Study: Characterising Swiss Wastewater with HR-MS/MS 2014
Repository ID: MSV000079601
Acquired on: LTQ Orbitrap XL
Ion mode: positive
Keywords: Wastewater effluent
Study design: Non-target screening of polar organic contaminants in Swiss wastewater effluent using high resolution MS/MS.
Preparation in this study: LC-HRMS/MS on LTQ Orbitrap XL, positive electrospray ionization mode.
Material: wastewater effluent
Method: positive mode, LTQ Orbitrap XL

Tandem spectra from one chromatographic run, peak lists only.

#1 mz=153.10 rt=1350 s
• peak_mz 83.8837; intensity 14.0
• peak_mz 89.0003; intensity 18.7
• peak_mz 94.9014; intensity 20.4
• peak_mz 106.8542; intensity 28.1
• peak_mz 109.8788; intensity 11.4
• peak_mz 124.9372; intensity 100.0
• peak_mz 134.9411; intensity 26.1
• peak_mz 135.9509; intensity 30.9
• peak_mz 138.8869; intensity 96.2

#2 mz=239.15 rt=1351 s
• peak_mz 71.9969; intensity 6.1
• peak_mz 77.9393; intensity 8.5
• peak_mz 89.1272; intensity 3.3
• peak_mz 126.0425; intensity 2.8
• peak_mz 126.9722; intensity 3.5
• peak_mz 128.1320; intensity 4.1
• peak_mz 132.9643; intensity 3.3
• peak_mz 137.0413; intensity 3.2
• peak_mz 143.9433; intensity 3.8
• peak_mz 146.9660; intensity 8.1
• peak_mz 149.0114; intensity 5.4
• peak_mz 158.8701; intensity 7.3
• peak_mz 161.9000; intensity 9.0
• peak_mz 165.1914; intensity 4.4
• peak_mz 166.9047; intensity 6.5
• peak_mz 171.1106; intensity 34.0
• peak_mz 176.8721; intensity 6.9
• peak_mz 179.1132; intensity 5.6
• peak_mz 181.9747; intensity 100.0
• peak_mz 193.0057; intensity 10.6
• peak_mz 193.9167; intensity 2.1
• peak_mz 195.0943; intensity 17.6
• peak_mz 195.9429; intensity 8.8
• peak_mz 196.8864; intensity 17.4
• peak_mz 198.0343; intensity 5.6
• peak_mz 203.0092; intensity 23.1
• peak_mz 206.8624; intensity 84.1
• peak_mz 207.8705; intensity 5.9
• peak_mz 208.8927; intensity 43.2
• peak_mz 211.2091; intensity 3.5
• peak_mz 221.0206; intensity 80.1
• peak_mz 222.2204; intensity 4.4
• peak_mz 223.0708; intensity 12.8
• peak_mz 225.1147; intensity 3.8

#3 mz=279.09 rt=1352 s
• peak_mz 148.8560; intensity 72.0
• peak_mz 166.8069; intensity 2.6
• peak_mz 200.9501; intensity 47.2
• peak_mz 203.9193; intensity 5.9
• peak_mz 204.7836; intensity 100.0
• peak_mz 218.8670; intensity 2.6
• peak_mz 222.9183; intensity 4.4
• peak_mz 232.9326; intensity 4.3
• peak_mz 246.9191; intensity 27.7
• peak_mz 261.0825; intensity 8.2

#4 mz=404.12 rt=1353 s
• peak_mz 133.9555; intensity 42.1
• peak_mz 227.2106; intensity 18.3
• peak_mz 285.2934; intensity 35.5
• peak_mz 289.9167; intensity 11.6
• peak_mz 308.0527; intensity 22.6
• peak_mz 318.8771; intensity 42.6
• peak_mz 332.0702; intensity 100.0
• peak_mz 334.9427; intensity 35.0
• peak_mz 335.7393; intensity 51.5
• peak_mz 348.1181; intensity 19.4
• peak_mz 358.2139; intensity 17.6
• peak_mz 368.8333; intensity 7.8
• peak_mz 372.0623; intensity 94.6
• peak_mz 386.1231; intensity 19.4
• peak_mz 395.0438; intensity 29.2

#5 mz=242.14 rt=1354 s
• peak_mz 77.0370; intensity 3.5
• peak_mz 96.9448; intensity 3.3
• peak_mz 116.0323; intensity 4.0
• peak_mz 129.9425; intensity 5.8
• peak_mz 157.9677; intensity 24.9
• peak_mz 158.9822; intensity 11.2
• peak_mz 163.1162; intensity 2.9
• peak_mz 171.0307; intensity 2.9
• peak_mz 172.1153; intensity 4.1
• peak_mz 179.9649; intensity 3.3
• peak_mz 182.7883; intensity 2.8
• peak_mz 185.9698; intensity 68.2
• peak_mz 198.1030; intensity 22.1
• peak_mz 200.0211; intensity 100.0
• peak_mz 206.2196; intensity 14.8
• peak_mz 207.0900; intensity 4.4
• peak_mz 210.0278; intensity 15.6
• peak_mz 213.8709; intensity 5.4
• peak_mz 223.9839; intensity 52.4
• peak_mz 224.9989; intensity 7.9

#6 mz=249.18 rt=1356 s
• peak_mz 149.0418; intensity 2.9
• peak_mz 172.9455; intensity 4.1
• peak_mz 175.0602; intensity 3.4
• peak_mz 185.0300; intensity 3.5
• peak_mz 189.0807; intensity 7.7
• peak_mz 193.0655; intensity 2.0
• peak_mz 203.0485; intensity 11.0
• peak_mz 205.1000; intensity 2.6
• peak_mz 206.9684; intensity 7.1
• peak_mz 213.1172; intensity 4.0
• peak_mz 216.8873; intensity 24.9
• peak_mz 230.9467; intensity 100.0

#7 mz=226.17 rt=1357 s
• peak_mz 111.9899; intensity 5.1
• peak_mz 120.0300; intensity 2.9
• peak_mz 141.9592; intensity 14.7
• peak_mz 144.0348; intensity 3.7
• peak_mz 149.8327; intensity 3.6
• peak_mz 152.0871; intensity 4.3
• peak_mz 155.9648; intensity 3.6
• peak_mz 166.0374; intensity 2.8
• peak_mz 169.9667; intensity 100.0
• peak_mz 180.1073; intensity 8.4
• peak_mz 181.7860; intensity 2.0
• peak_mz 183.9577; intensity 75.8
• peak_mz 193.9857; intensity 19.1
• peak_mz 195.8722; intensity 4.8
• peak_mz 198.0869; intensity 4.0
• peak_mz 207.9673; intensity 16.3
• peak_mz 209.2012; intensity 4.6
• peak_mz 210.0602; intensity 4.6

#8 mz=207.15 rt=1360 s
• peak_mz 80.8744; intensity 3.2
• peak_mz 88.9819; intensity 26.7
• peak_mz 109.0351; intensity 2.9
• peak_mz 116.9243; intensity 2.6
• peak_mz 119.8670; intensity 3.0
• peak_mz 128.8948; intensity 5.1
• peak_mz 130.9213; intensity 2.5
• peak_mz 133.0102; intensity 67.6
• peak_mz 134.9787; intensity 3.1
• peak_mz 145.0365; intensity 32.7
• peak_mz 151.0264; intensity 100.0
• peak_mz 162.1237; intensity 5.7
• peak_mz 165.0008; intensity 7.0
• peak_mz 188.9122; intensity 24.6
• peak_mz 191.0986; intensity 7.6
• peak_mz 192.9130; intensity 11.0

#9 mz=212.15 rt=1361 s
• peak_mz 85.8880; intensity 2.9
• peak_mz 107.0027; intensity 4.0
• peak_mz 125.8792; intensity 2.2
• peak_mz 133.9421; intensity 5.2
• peak_mz 137.9549; intensity 3.1
• peak_mz 141.1197; intensity 4.0
• peak_mz 153.8696; intensity 2.9
• peak_mz 162.8832; intensity 8.1
• peak_mz 167.0394; intensity 3.1
• peak_mz 169.9247; intensity 100.0
• peak_mz 179.7908; intensity 21.7
• peak_mz 181.7937; intensity 2.4
• peak_mz 183.8188; intensity 8.9
• peak_mz 194.0732; intensity 16.8
• peak_mz 195.0485; intensity 15.1
• peak_mz 196.9899; intensity 4.2

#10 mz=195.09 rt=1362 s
• peak_mz 88.9328; intensity 7.6
• peak_mz 96.9281; intensity 2.8
• peak_mz 107.1224; intensity 2.1
• peak_mz 126.9385; intensity 4.2
• peak_mz 130.9052; intensity 4.6
• peak_mz 132.8980; intensity 11.2
• peak_mz 135.1365; intensity 2.5
• peak_mz 138.0168; intensity 16.6
• peak_mz 150.8647; intensity 4.0
• peak_mz 162.8204; intensity 100.0
• peak_mz 164.9047; intensity 2.6
• peak_mz 176.9442; intensity 24.7

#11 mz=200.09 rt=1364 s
• peak_mz 71.9526; intensity 12.6
• peak_mz 84.0462; intensity 6.4
• peak_mz 92.9690; intensity 4.5
• peak_mz 95.0273; intensity 5.2
• peak_mz 111.9167; intensity 2.7
• peak_mz 126.0639; intensity 10.0
• peak_mz 126.9537; intensity 7.7
• peak_mz 140.8728; intensity 5.7
• peak_mz 154.8895; intensity 41.8
• peak_mz 158.0000; intensity 3.3
• peak_mz 163.8666; intensity 3.6
• peak_mz 165.0833; intensity 2.3
• peak_mz 167.9363; intensity 47.0
• peak_mz 169.1210; intensity 6.1
• peak_mz 169.9581; intensity 9.1
• peak_mz 172.0741; intensity 100.0
• peak_mz 181.9486; intensity 15.6
• peak_mz 182.9742; intensity 21.2

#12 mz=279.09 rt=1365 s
• peak_mz 148.8781; intensity 66.4
• peak_mz 166.9396; intensity 3.4
• peak_mz 200.9890; intensity 32.5
• peak_mz 204.7661; intensity 100.0
• peak_mz 210.8975; intensity 2.4
• peak_mz 222.9657; intensity 7.0
• peak_mz 233.0239; intensity 2.9
• peak_mz 246.9993; intensity 24.1
• peak_mz 261.2030; intensity 3.9
